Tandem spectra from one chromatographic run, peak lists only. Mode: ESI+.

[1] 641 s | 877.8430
265.253 21; 575.503 185; 576.507 352; 577.519 637; 578.521 999; 579.534 171; 580.538 324; 603.535 461; 604.538 859; 606.553 30; 860.778 79; 874.981 41

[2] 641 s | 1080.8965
149.023 100; 167.034 35; 261.148 28; 279.159 58; 369.352 157; 391.284 999; 408.311 43; 690.617 139; 1080.901 371

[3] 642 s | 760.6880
88.075 165; 88.113 579; 107.084 35; 184.074 999; 185.076 69; 186.078 46; 281.069 57; 369.375 49; 663.465 183; 695.585 112; 695.606 150; 743.773 46; 758.114 234

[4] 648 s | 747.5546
102.126 7; 135.119 9; 147.117 17; 149.132 11; 161.128 11; 175.149 7; 189.168 10; 193.195 8; 219.210 9; 229.196 9; 243.210 19; 247.236 6; 257.217 6; 259.243 9; 261.252 8; 273.260 13; 313.273 8; 319.195 202; 337.206 46; 337.226 9; 369.354 259; 379.215 107; 383.386 11; 397.225 6; 729.781 6; 747.561 999

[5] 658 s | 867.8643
579.534 671; 580.537 999

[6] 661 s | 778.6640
102.130 24; 116.143 78; 221.048 94; 225.006 25; 237.042 106; 239.059 36; 253.037 25; 473.331 169; 479.296 40; 479.326 22; 489.333 29; 491.340 193; 507.325 33; 713.582 36; 719.590 23; 725.612 68; 731.581 39; 743.622 999; 760.649 51; 761.632 348; 778.660 961

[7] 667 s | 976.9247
59.062 7; 88.114 126; 352.340 6; 352.360 7; 369.344 7; 370.364 8; 579.547 29; 607.574 21; 621.478 10; 677.596 10; 941.592 15; 941.637 9; 941.942 12; 959.759 21; 959.828 9; 973.776 15; 976.916 999

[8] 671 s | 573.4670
59.062 145; 88.114 49; 95.087 19; 102.141 20; 182.190 70; 252.978 8; 253.985 14; 267.997 24; 270.961 16; 355.285 65; 356.287 28; 414.271 53; 513.199 45; 513.287 11; 538.488 69; 573.466 999

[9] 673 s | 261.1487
56.969 117; 88.117 81; 98.976 999; 99.978 401; 113.065 55; 116.987 93; 140.001 335; 141.005 163; 159.002 296; 159.034 79; 159.061 43; 159.973 109; 160.003 452; 160.036 130; 163.148 66; 177.011 152; 178.043 69; 200.056 73; 201.024 223; 201.035 49; 201.061 325; 201.073 251; 201.124 73; 220.058 76; 226.151 112; 226.188 86; 244.072 80; 244.194 107

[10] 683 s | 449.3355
59.063 999; 88.112 23; 102.128 69; 368.346 46; 369.297 37; 432.375 30; 449.340 962

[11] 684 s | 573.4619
59.063 497; 88.113 106; 182.200 25; 183.189 51; 356.292 142; 413.264 191; 415.275 77; 538.496 786; 556.422 133; 573.461 999

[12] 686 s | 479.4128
88.113 999; 89.116 252

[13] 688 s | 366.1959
88.113 668; 149.026 30; 201.047 87; 219.059 25; 220.971 29; 279.094 999; 295.227 66; 313.233 37; 313.251 29; 331.241 36; 331.269 48; 349.262 100; 349.294 37; 366.197 170

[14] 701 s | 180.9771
61.067 676; 62.928 304; 64.929 183; 93.071 137; 98.975 593; 102.962 86; 102.969 86; 105.036 145; 107.088 103; 116.981 92; 120.965 211; 121.123 999; 121.966 180; 122.941 220; 122.980 252; 123.006 94; 139.926 134; 139.966 344; 140.003 235; 141.006 101; 150.987 139; 151.059 140; 152.062 280; 153.069 140; 163.111 109; 164.134 109; 165.135 146; 180.974 401

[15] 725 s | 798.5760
113.132 22; 149.023 172; 167.033 56; 261.148 34; 279.159 72; 391.284 999; 408.311 33

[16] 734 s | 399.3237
88.114 32; 98.974 9; 102.125 8; 173.096 40; 175.110 14; 180.977 22; 199.076 28; 234.905 14; 234.952 9; 235.027 9; 252.910 15; 256.965 138; 274.973 71; 279.054 15; 296.292 20; 299.163 70; 338.968 411; 339.150 42; 339.222 25; 356.976 72; 381.315 176; 382.230 18; 382.366 21; 382.385 9; 382.394 15; 399.325 999

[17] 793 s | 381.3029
88.114 72; 98.977 5; 102.129 106; 103.131 34; 172.945 20; 173.090 5; 218.955 6; 234.997 8; 260.956 97; 260.975 16; 261.023 7; 262.985 9; 278.968 30; 279.096 23; 280.094 47; 298.951 10; 320.953 23; 320.988 7; 321.003 10; 321.061 12; 321.117 7; 321.140 10; 321.210 27; 346.282 21; 363.271 5; 364.284 18; 364.314 43; 381.298 999

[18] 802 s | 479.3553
88.113 999; 89.116 214

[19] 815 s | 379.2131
101.064 122; 149.023 674; 168.197 71; 172.945 170; 196.940 126; 214.954 999; 217.028 121; 232.964 287; 233.001 72; 256.964 276; 257.002 176; 257.969 94; 258.963 454; 260.962 76; 274.968 78; 275.009 253; 276.974 267; 294.976 108; 300.886 81; 318.983 105; 319.001 147; 319.028 126; 319.171 147; 319.188 98; 321.156 91; 326.236 71; 362.233 119; 379.212 274

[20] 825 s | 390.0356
88.114 462; 102.129 130; 117.073 82; 133.068 210; 149.022 74; 149.045 120; 181.018 183; 181.052 82; 207.094 87; 220.973 158; 223.062 192; 239.059 246; 245.225 119; 255.037 97; 263.238 282; 264.021 98; 276.894 126; 294.909 156; 297.088 78; 303.979 79; 329.865 110; 346.024 127; 349.061 141; 355.067 328; 355.245 143; 355.286 999; 373.228 205; 373.309 980

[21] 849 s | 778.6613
193.018 20; 209.012 31; 221.049 129; 237.043 108; 239.062 24; 253.036 24; 461.296 31; 473.331 161; 479.300 40; 489.325 34; 491.341 184; 507.334 30; 725.618 35; 731.584 41; 743.622 999; 760.649 54; 761.633 322; 778.662 855

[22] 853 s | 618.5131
88.114 208; 102.129 22; 228.269 171; 413.261 89; 455.331 31; 558.216 21; 577.336 63; 601.399 21; 618.510 999

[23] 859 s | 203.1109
82.998 650; 101.009 999; 101.950 160; 111.005 40; 119.019 172; 125.010 27; 128.062 27; 139.074 23; 142.977 40; 143.019 126; 143.035 109; 143.055 530; 161.030 73; 161.045 30; 161.065 322; 161.095 55; 161.968 113; 162.008 37; 167.972 37; 168.108 71; 170.112 37; 173.106 79; 185.108 33; 186.084 33; 186.112 65; 186.129 33; 203.110 225

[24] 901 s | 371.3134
59.063 147; 71.089 21; 88.112 101; 101.059 34; 102.128 48; 111.045 44; 129.055 176; 147.065 62; 166.951 293; 177.127 20; 184.962 77; 192.961 21; 194.959 77; 204.982 27; 241.180 38; 259.190 61; 266.977 87; 266.999 31; 268.263 269; 268.976 999; 310.948 27; 311.123 123; 354.212 28; 354.373 167

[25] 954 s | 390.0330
88.114 336; 102.128 134; 107.968 55; 117.073 158; 133.069 122; 149.022 194; 149.046 49; 181.016 232; 221.975 89; 223.066 148; 239.056 123; 245.227 83; 263.237 150; 276.898 143; 294.908 159; 297.087 137; 303.975 69; 329.860 96; 346.028 123; 355.071 200; 355.093 75; 355.247 187; 355.282 999; 373.090 51; 373.177 51; 373.218 179; 373.241 102; 373.310 691

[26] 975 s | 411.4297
57.070 25; 88.113 946; 95.085 33; 102.127 90; 114.137 36; 149.024 999; 150.027 702; 151.029 465; 152.031 165; 167.033 58; 168.042 87; 169.040 29; 178.961 89; 205.012 32; 221.008 381; 262.152 72; 262.982 72; 263.058 361; 280.161 75; 282.161 75; 307.049 98; 324.333 180; 329.240 141; 375.210 151; 394.230 155; 394.290 586; 394.321 166; 411.427 384

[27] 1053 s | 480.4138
88.113 999; 89.116 360; 90.120 34; 102.128 44; 281.053 37; 297.081 27; 403.352 21; 414.265 28; 445.366 52; 463.376 105

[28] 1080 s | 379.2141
98.983 24; 149.023 107; 154.934 47; 172.946 111; 196.945 155; 199.033 34; 214.863 27; 214.953 999; 216.956 27; 224.135 63; 232.964 182; 234.895 28; 250.074 48; 256.925 39; 256.965 155; 257.000 203; 258.940 95; 258.959 158; 275.005 120; 281.275 20; 318.868 43; 318.967 76; 319.003 76; 319.154 43; 337.038 22; 361.067 69; 362.319 60; 379.215 77

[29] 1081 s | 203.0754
82.999 651; 84.000 21; 101.009 999; 111.006 73; 119.019 200; 123.082 32; 125.022 52; 141.071 41; 142.931 51; 143.019 196; 143.034 58; 143.055 499; 143.079 37; 144.017 28; 145.065 56; 151.074 43; 155.085 43; 161.030 132; 161.067 240; 161.968 52; 173.110 33; 179.041 26; 185.049 37; 186.112 40; 186.124 26; 187.129 32; 188.130 32; 203.075 121

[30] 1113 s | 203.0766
82.998 572; 84.001 40; 97.072 24; 101.009 999; 102.967 39; 111.004 52; 119.020 244; 125.025 25; 139.071 26; 143.019 222; 143.055 455; 145.061 25; 157.074 45; 159.086 21; 161.032 145; 161.064 282; 161.097 38; 161.970 47; 162.029 24; 168.107 37; 173.107 36; 185.045 26; 186.115 26; 203.077 100

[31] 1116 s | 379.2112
98.977 24; 149.023 166; 154.933 51; 172.943 147; 196.942 65; 214.954 999; 232.964 207; 256.963 249; 256.999 75; 258.958 240; 274.976 83; 275.011 119; 276.955 65; 276.978 29; 319.000 77; 337.016 25; 379.215 56

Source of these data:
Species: Rattus norvegicus
Study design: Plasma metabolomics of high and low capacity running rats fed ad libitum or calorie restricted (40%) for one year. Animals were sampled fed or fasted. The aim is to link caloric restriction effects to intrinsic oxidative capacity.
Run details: treatment: ad libitum feeding; material: plasma; method: reversed phase LC-QTOF; time: 52 weeks of diet; feeding state: Fed; genotype: low capacity runner
Data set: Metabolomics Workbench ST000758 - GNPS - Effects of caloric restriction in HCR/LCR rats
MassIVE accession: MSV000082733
